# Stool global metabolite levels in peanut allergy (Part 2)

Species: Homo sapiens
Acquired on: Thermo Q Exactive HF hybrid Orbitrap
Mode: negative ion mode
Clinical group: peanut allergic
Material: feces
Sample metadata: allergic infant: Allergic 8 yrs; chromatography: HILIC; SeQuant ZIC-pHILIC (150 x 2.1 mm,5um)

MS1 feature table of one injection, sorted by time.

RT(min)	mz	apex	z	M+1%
3.00	347.2222	1.0e5	-	-
3.00	335.2226	1.0e5	-	-
3.00	247.1174	9.9e4	-	-
3.00	453.2324	9.6e4	-	-
3.00	522.3513	9.5e4	-	-
3.00	262.1678	9.4e4	-	-
3.00	455.3372	9.3e4	-	-
3.00	287.2226	9.2e4	-	-
3.00	473.2905	8.9e4	-	-
3.00	265.1083	8.8e4	-	-
3.00	521.3123	8.7e4	-	-
3.00	359.2802	8.4e4	-	-
3.00	531.2994	7.6e4	-	-
3.00	347.1863	7.4e4	-	-
3.00	431.2802	7.3e4	-	-
3.00	319.1910	6.8e4	-	-
3.00	565.3741	6.5e4	-	-
3.04	262.1451	3.2e5	1	28
3.04	216.1441	3.0e5	-	-
3.04	296.1586	2.4e5	-	-
3.04	429.1951	2.3e5	-	-
3.04	455.2473	1.8e5	-	-
3.04	519.3322	1.5e5	-	-
3.04	243.1965	1.4e5	-	-
3.04	250.1575	1.2e5	-	-
3.04	261.1149	1.2e5	-	-
3.04	282.6856	1.2e5	-	-
3.04	187.1338	1.1e5	-	-
3.04	297.2070	1.1e5	-	-
3.04	188.0962	1.0e5	-	-
3.04	553.4108	9.1e4	-	-
3.04	229.1176	8.5e4	-	-
3.04	295.1912	8.4e4	-	-
3.04	290.1357	8.4e4	-	-
3.04	232.1120	7.5e4	-	-
3.07	196.0936	3.1e5	-	-
3.07	273.1785	2.7e5	2	40
3.07	225.1044	2.3e5	-	-
3.07	551.3954	2.0e5	1	38
3.07	274.6881	1.8e5	-	-
3.07	204.6457	1.3e5	-	-
3.07	215.1651	1.2e5	-	-
3.07	253.1627	8.1e4	-	-
3.07	228.1095	6.5e4	-	-
3.11	521.3480	3.0e5	-	-
3.11	227.1650	3.0e5	-	-
3.11	207.1041	2.9e5	-	-
3.11	194.0962	2.6e5	-	-
3.11	284.1996	2.4e5	2	44
3.11	359.1897	2.3e5	-	-
3.11	256.1407	1.6e5	-	-
3.11	305.1757	1.5e5	-	-
3.11	549.3791	1.4e5	-	-
3.11	195.0856	1.2e5	-	-
3.11	317.1755	1.1e5	-	-
3.11	567.3902	1.0e5	-	-
3.11	320.2281	9.9e4	-	-
3.11	349.2017	9.7e4	-	-
3.11	242.0999	7.6e4	-	-
3.11	275.1766	6.5e4	-	-
3.13	190.1282	3.2e5	2	26
3.13	246.1171	3.2e5	-	-
3.13	283.1462	3.1e5	-	-
3.13	281.1755	2.4e5	-	-
3.13	387.2748	1.8e5	-	-
3.13	381.2646	1.4e5	-	-
3.13	203.6378	1.3e5	-	-
3.13	321.2070	1.3e5	-	-
3.13	302.1762	1.2e5	-	-
3.13	200.5979	1.1e5	-	-
3.13	223.1173	1.1e5	-	-
3.13	450.2943	1.0e5	-	-
3.13	280.1679	9.6e4	-	-
3.13	210.1439	7.4e4	-	-
3.13	476.3095	6.6e4	-	-
3.16	427.2154	2.0e5	-	-
3.16	259.6645	1.3e5	-	-
3.16	447.2751	1.2e5	-	-
3.16	292.1971	1.2e5	-	-
3.16	404.2934	1.2e5	-	-
3.16	214.1018	1.1e5	-	-
3.16	197.1361	1.0e5	-	-
3.16	300.1605	9.5e4	-	-
3.16	387.1845	8.8e4	-	-
3.16	587.2875	8.5e4	-	-
3.16	375.1844	7.2e4	-	-
3.16	177.6219	7.1e4	-	-
3.16	238.1389	7.1e4	-	-
3.16	276.1839	6.8e4	-	-
3.16	318.2120	5.9e4	-	-
3.20	245.9358	2.4e5	-	-
3.20	418.2135	2.0e5	-	-
3.20	201.1130	1.9e5	-	-
3.20	165.0404	1.2e5	-	-
3.20	305.1185	9.6e4	-	-
3.23	206.0963	2.3e5	-	-
3.23	331.2490	9.4e4	-	-
3.23	230.1416	9.3e4	-	-
3.23	255.1781	8.0e4	-	-
3.23	471.3118	7.2e4	-	-
3.26	268.1413	3.1e5	2	41
3.26	319.2022	2.3e5	-	-
3.26	196.1283	1.7e5	-	-
3.26	232.1570	1.1e5	-	-
3.26	212.0964	1.1e5	-	-
3.26	241.1626	9.4e4	-	-
3.29	211.1449	2.9e5	-	-
3.29	259.1815	1.9e5	-	-
3.29	283.6480	1.6e5	-	-
3.29	342.2397	1.5e5	-	-
3.29	335.1978	1.2e5	-	-
3.29	258.1548	1.2e5	-	-
3.29	168.1149	1.2e5	-	-
3.29	427.3061	1.1e5	-	-
3.29	251.0562	1.1e5	-	-
3.29	216.1094	1.0e5	-	-
3.29	114.9355	1.0e5	-	-
3.29	470.2291	8.2e4	-	-
3.29	234.0455	6.9e4	-	-
3.32	282.1837	2.9e5	-	-
3.32	449.2907	2.8e5	-	-
3.32	492.2790	2.3e5	1	38
3.32	208.0975	2.2e5	-	-
3.32	297.0799	1.9e5	-	-
3.32	317.1870	1.9e5	-	-
3.32	182.0943	1.8e5	-	-
3.32	447.3114	1.5e5	-	-
3.32	276.1282	1.3e5	-	-
3.32	237.0763	1.3e5	-	-
3.32	277.1726	1.2e5	-	-
3.32	209.1364	1.0e5	-	-
3.32	367.2488	9.5e4	-	-
3.32	261.1604	9.1e4	-	-
3.32	254.1706	8.5e4	-	-
3.32	247.1447	8.4e4	-	-
3.32	431.2102	8.0e4	-	-
3.32	270.1199	7.3e4	-	-
3.32	252.1548	7.0e4	-	-
3.32	205.0884	5.7e4	-	-
3.35	365.1970	2.7e5	-	-
3.35	169.6023	2.5e5	-	-
3.35	312.1452	2.1e5	-	-
3.35	463.3066	1.7e5	-	-
3.35	379.2489	1.7e5	-	-
3.35	236.1415	1.6e5	-	-
3.35	215.1015	1.5e5	-	-
3.35	448.3062	1.5e5	-	-
3.35	291.1607	1.4e5	-	-
3.35	283.6295	1.4e5	-	-
3.35	340.2134	1.3e5	-	-
3.35	221.6483	1.2e5	-	-
3.35	209.0452	1.2e5	-	-
3.35	266.1523	1.1e5	-	-
3.35	206.6120	1.1e5	-	-
3.35	391.1459	9.3e4	-	-
3.35	551.2684	8.9e4	-	-
3.35	296.5728	8.1e4	-	-
3.35	216.1252	7.7e4	-	-
3.35	295.1187	7.3e4	-	-
3.38	539.3582	2.9e5	1	44
3.38	188.1125	2.4e5	-	-
3.38	297.2634	2.4e5	-	-
3.38	282.1195	2.1e5	-	-
3.38	270.6850	2.1e5	-	-
3.38	262.1228	2.0e5	-	-
3.38	271.1661	1.8e5	-	-
3.38	255.1235	1.7e5	-	-
3.38	301.1555	1.7e5	-	-
3.38	215.1362	1.7e5	-	-
3.38	223.0609	1.4e5	-	-
3.38	237.1238	1.1e5	-	-
3.38	223.6359	1.1e5	-	-
3.38	140.0709	8.8e4	-	-
3.42	164.9773	2.7e5	-	-
3.42	328.2241	2.3e5	-	-
3.42	401.2537	2.3e5	-	-
3.42	285.2075	2.2e5	-	-
3.42	295.2466	2.2e5	-	-
3.42	264.1383	2.0e5	-	-
3.42	211.0970	1.9e5	-	-
3.42	461.2906	1.8e5	-	-
3.42	295.0823	1.6e5	-	-
3.42	278.1812	1.6e5	-	-
3.42	467.2421	1.3e5	-	-
3.42	238.1081	1.2e5	-	-
3.42	297.1345	1.2e5	-	-
3.45	93.0334	2.9e5	-	-
3.45	239.1286	2.8e5	-	-
3.45	481.3171	2.0e5	-	-
3.45	305.0903	1.8e5	-	-
3.45	222.1545	1.8e5	-	-
3.45	437.2911	1.7e5	-	-
3.45	435.3118	1.7e5	-	-
3.45	479.3009	1.6e5	-	-
3.45	373.2594	1.5e5	-	-
3.45	232.1197	1.5e5	-	-
3.45	211.1210	1.4e5	-	-
3.48	204.0909	3.0e5	-	-
3.48	314.2083	2.9e5	-	-
3.48	231.1311	2.5e5	-	-
